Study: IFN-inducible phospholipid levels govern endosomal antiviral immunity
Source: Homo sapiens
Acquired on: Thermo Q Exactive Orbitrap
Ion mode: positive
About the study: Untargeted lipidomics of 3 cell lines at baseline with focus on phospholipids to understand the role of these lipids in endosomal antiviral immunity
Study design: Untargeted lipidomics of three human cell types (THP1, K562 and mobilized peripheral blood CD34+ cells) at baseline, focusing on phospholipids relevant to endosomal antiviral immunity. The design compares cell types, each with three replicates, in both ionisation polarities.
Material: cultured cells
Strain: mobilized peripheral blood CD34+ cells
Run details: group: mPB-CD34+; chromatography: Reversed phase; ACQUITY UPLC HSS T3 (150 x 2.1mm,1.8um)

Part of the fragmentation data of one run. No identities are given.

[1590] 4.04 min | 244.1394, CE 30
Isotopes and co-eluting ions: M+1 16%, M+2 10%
  Peak m/z  intensity
=====================
    95.086         10
    98.976        100
   101.009         20
   101.950         11
   116.986         68
   119.019         69
   128.954         13
   137.029         10
   140.002         19
   142.035         45
   158.013         22
   160.045         50
   161.066         48
   162.069         12
   176.982         12
   177.980         19
   179.076         25
   186.912         14

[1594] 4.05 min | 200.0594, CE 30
  Peak m/z  intensity
=====================
    98.976         90
   114.983         48
   116.972         39
   116.986         46
   118.968         14
   131.995         15
   132.993         13
   133.991          8
   134.996         16
   135.957         28
   153.967         33
   157.975         19
   158.972         42
   159.970         11
   160.045          6
   175.985         59
   176.983        100
   177.980         31

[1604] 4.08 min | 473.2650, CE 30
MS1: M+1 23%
  Peak m/z  intensity
=====================
    58.983         19
    59.061        100
    70.101         23
   138.842         25
   250.893         24
   262.134         24
   346.215         29
   447.189         29

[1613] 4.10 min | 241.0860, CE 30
  Peak m/z  intensity
=====================
    89.060          5
    98.976        100
   103.076          7
   114.983          7
   116.986         48
   119.019          5
   134.997         15
   140.002         16
   142.035          5
   157.975          6
   158.012         21
   158.972         12
   160.045         12
   175.985         17
   176.022          6
   176.983         21
   177.981         10
   178.056          5

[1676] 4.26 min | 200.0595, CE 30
  Peak m/z  intensity
=====================
    98.976         91
   114.983         48
   116.972         39
   116.986         46
   118.968         17
   131.996         17
   132.993         13
   133.991          8
   134.997         17
   135.956         26
   153.967         30
   157.975         18
   158.972         45
   159.971          7
   175.985         69
   176.983        100
   177.980         32
   197.201          6

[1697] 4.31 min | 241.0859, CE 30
  Peak m/z  intensity
=====================
    59.050          6
    98.976        100
   103.076          5
   114.983          9
   116.986         50
   134.997         11
   140.002         14
   142.035          6
   153.967          4
   157.975          5
   158.012         24
   158.972         13
   160.046         12
   175.985         16
   176.023          5
   176.983         23
   177.981          8
   178.056          6

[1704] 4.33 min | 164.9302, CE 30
  Peak m/z  intensity
=====================
    61.029        100
    62.983         32
   101.009         19
   102.092         29
   105.034         79
   119.019         21
   123.055         29
   124.025         20
   126.089         21
   142.035         67
   149.024         49
   162.128         40
   163.075         23
   163.123         19
   164.930         85

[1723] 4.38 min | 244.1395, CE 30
  Peak m/z  intensity
=====================
    98.976        100
   101.009         16
   102.969         14
   116.986         42
   119.019         45
   134.997          7
   140.002         11
   142.035         39
   158.012          9
   158.972          8
   160.045         30
   161.066         38
   163.063         10
   173.810          7
   176.983          9
   177.980         13
   179.077         13
   209.199          8

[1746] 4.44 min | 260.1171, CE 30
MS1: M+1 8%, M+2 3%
  Peak m/z  intensity
=====================
    98.976        100
   114.983          4
   116.986         43
   132.139          6
   134.997         13
   140.002         11
   153.967          6
   158.012         15
   158.973         14
   159.008          5
   160.046         11
   164.930          5
   175.985          8
   176.023         10
   176.983         24
   177.043          9
   194.993          5
   195.991          4

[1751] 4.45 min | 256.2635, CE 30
  Peak m/z  intensity
=====================
    80.948         23
    95.086         26
    96.866         19
    98.976         71
   116.986         31
   157.975         28
   158.013        100
   175.985         77
   176.023         66
   176.983         39
   193.996         29
   194.994         48
   256.263         57

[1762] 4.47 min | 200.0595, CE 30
  Peak m/z  intensity
=====================
    98.976         94
   114.983         48
   116.972         37
   116.986         47
   118.968         15
   131.995         19
   132.993         14
   133.990          7
   134.997         16
   135.956         25
   153.967         30
   157.975         18
   158.972         49
   159.969          9
   175.985         59
   176.983        100
   177.980         27
   197.201         11

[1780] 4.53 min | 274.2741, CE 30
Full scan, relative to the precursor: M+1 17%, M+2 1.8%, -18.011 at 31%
  Peak m/z  intensity
=====================
    66.933          6
   110.862          7
   120.983          6
   146.154         17
   214.103          6
   272.257          7
   274.274        100

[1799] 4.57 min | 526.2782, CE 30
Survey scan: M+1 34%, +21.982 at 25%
  Peak m/z  intensity
=====================
    58.001         62
    66.012         68
    89.060        100
   192.936         66
   514.207         76

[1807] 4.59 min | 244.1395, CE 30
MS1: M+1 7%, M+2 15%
  Peak m/z  intensity
=====================
    84.868         10
    98.976        100
   101.009         25
   116.986         59
   119.019         63
   129.964         11
   134.996         15
   137.030         13
   142.035         39
   158.013         15
   158.973         17
   160.045         39
   161.045         11
   161.066         48
   176.983         15
   177.981         27
   179.076         21
   242.282         11

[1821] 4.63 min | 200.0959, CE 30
  Peak m/z  intensity
=====================
    98.976         91
   114.983         53
   116.972         38
   116.986         49
   118.967         16
   131.995         19
   132.993         13
   133.990          9
   134.997         16
   135.956         30
   152.969          8
   153.967         30
   157.975         17
   158.972         45
   175.985         57
   176.983        100
   177.980         33
   197.201         13

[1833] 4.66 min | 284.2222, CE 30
  Peak m/z  intensity
=====================
    59.061         55
   104.993        100
   120.967         79
   121.845         57
   123.117         54
   245.934         58
   284.221         75

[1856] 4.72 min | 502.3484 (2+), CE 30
  Peak m/z  intensity
=====================
    74.118         63
    87.192         57
    88.112         51
    89.060        100
   102.128         84
   112.455         54
   124.169         61
   206.245         59
   750.653         77

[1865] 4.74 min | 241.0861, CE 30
  Peak m/z  intensity
=====================
    89.060          5
    92.075          4
    98.976        100
   103.076          5
   116.986         47
   119.019          4
   134.997         13
   140.002         13
   142.035          7
   157.974          6
   158.013         17
   158.972         12
   160.046         11
   161.065          6
   175.985         15
   176.024          6
   176.983         20
   177.981          6

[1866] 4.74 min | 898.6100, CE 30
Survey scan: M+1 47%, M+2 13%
  Peak m/z  intensity
=====================
    66.895         37
    89.060        100
    92.076         73
   104.933         40
   133.086         67
   228.988         51
   321.052         53
   340.866         46
   486.827         44

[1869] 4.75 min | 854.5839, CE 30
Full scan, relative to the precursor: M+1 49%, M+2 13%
  Peak m/z  intensity
=====================
    74.013         88
    89.060         85
    91.876         77
    92.080         77
   144.918         80
   165.997         73
   479.076         85
   717.942        100

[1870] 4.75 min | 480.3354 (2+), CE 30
  Peak m/z  intensity
=====================
    89.060         80
    92.079         88
   102.102         56
   105.151         62
   132.356         60
   136.940        100
   150.434         63
   173.023         65
   173.895         61
   294.580         66
   335.098         64
   371.748         71
   696.045         75
   706.381         74
   923.385         72

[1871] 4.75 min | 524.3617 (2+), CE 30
  Peak m/z  intensity
=====================
    89.060         88
   120.776         75
   133.086        100
   134.945         60
   409.011         68
   529.224         78
   773.670         78
   815.702         80
   884.878         78

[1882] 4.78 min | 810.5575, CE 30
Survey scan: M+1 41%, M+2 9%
  Peak m/z  intensity
=====================
    83.023         66
    89.060        100
   160.831         66
   192.004         74
   257.214         85
   364.712         77
   627.557         77
   649.235         71

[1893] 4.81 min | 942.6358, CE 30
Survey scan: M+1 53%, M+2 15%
  Peak m/z  intensity
=====================
    89.060         63
    92.076        100
   104.975         63
   286.152         65
   471.379         71
   496.808         60
   595.156         67
   749.071         77

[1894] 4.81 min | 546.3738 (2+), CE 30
  Peak m/z  intensity
=====================
    88.251         30
    89.060        100
    92.078         72
   133.086         56
   164.069         35
   184.448         35
   196.219         40
   272.944         38
   958.690         40
   970.453         39

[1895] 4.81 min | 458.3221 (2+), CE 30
  Peak m/z  intensity
=====================
    68.940         47
    81.334         51
    89.060         95
    92.080         58
    98.843         50
   102.069         56
   133.086        100
   168.365         53
   211.853         70
   212.908         55
   261.883         63
   322.361         57
   623.426         65

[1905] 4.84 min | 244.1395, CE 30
  Peak m/z  intensity
=====================
    88.116         10
    98.976        100
   101.009         31
   116.986         67
   116.994         12
   118.982         11
   119.019         59
   134.996         31
   142.035         44
   160.046         43
   161.065         54
   162.043         14
   163.064         13
   172.161         12
   176.984         13
   177.980         24
   179.076         21
   181.804         12

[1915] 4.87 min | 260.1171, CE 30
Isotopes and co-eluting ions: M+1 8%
  Peak m/z  intensity
=====================
    98.976        100
   114.983          5
   116.986         44
   117.022          5
   132.138          6
   134.997         10
   140.002          8
   153.967          5
   158.013         17
   158.973         16
   160.045         11
   175.985          8
   176.023         10
   176.983         27
   177.018          6
   177.044         12
   177.980          5
   194.993          5

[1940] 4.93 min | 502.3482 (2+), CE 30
  Peak m/z  intensity
=====================
    79.831         52
    89.060         92
   102.128        100
   133.086         62
   142.967         73
   172.133         58
   177.112         69
   183.087         57
   201.975         60
   214.275         74
   345.801         65
   375.972         61
   507.536         66
   707.193         68
   729.730         82
   861.699         62

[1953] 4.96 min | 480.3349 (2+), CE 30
  Peak m/z  intensity
=====================
    69.999         12
    71.086         17
    78.183         10
    80.535         11
    89.060         30
   105.165         11
   133.086         18
   136.052         10
   136.940         33
   147.715         11
   181.296         12
   194.777         12
   315.888         11
   357.260         11
   478.321        100
